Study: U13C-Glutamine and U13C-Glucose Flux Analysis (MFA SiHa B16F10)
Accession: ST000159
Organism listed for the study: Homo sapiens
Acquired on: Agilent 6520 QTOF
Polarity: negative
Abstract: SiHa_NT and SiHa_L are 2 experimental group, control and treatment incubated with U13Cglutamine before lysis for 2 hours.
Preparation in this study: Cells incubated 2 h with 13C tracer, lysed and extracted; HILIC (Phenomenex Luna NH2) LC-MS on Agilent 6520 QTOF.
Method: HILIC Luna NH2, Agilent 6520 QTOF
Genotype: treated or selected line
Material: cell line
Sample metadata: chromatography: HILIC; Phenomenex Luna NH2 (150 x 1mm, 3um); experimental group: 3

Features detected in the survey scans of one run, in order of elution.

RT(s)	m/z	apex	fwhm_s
411	352.141	1.4e3	39
412	115.074	1.2e3	31
412	577.495	1.1e3	32
413	173.099	1.8e3	12
413	763.567	1.7e3	46
414	131.069	2.6e3	30
414	575.484	2.5e3	33
415	247.044	1.7e3	23
416	479.172	1.6e3	128
416	387.162	1.5e3	13
416	139.984	1.2e3	44
417	232.924	2.1e3	124
417	171.134	1.8e3	64
417	544.530	1.5e3	33
418	136.936	4.0e3	115
418	673.495	2.2e3	63
418	93.034	1.9e3	89
418	584.516	1.5e3	38
418	265.146	1.3e3	12
418	253.019	1.2e3	20
418	851.631	1.2e3	18
419	848.615	2.0e3	52
419	186.973	1.1e3	46
420	537.507	3.8e3	40
420	171.102	3.0e3	59
420	534.225	1.5e3	8
420	212.076	1.4e3	34
421	155.946	1.9e3	115
421	359.115	1.4e3	103
421	145.087	1.1e3	34
422	832.514	3.9e3	22
422	847.613	3.6e3	50
422	576.490	2.4e3	31
422	538.510	2.2e3	33
422	407.155	2.2e3	93
422	854.562	1.4e3	55
423	698.512	3.8e3	59
423	850.624	2.8e3	42
423	774.543	2.7e3	75
423	599.510	2.3e3	35
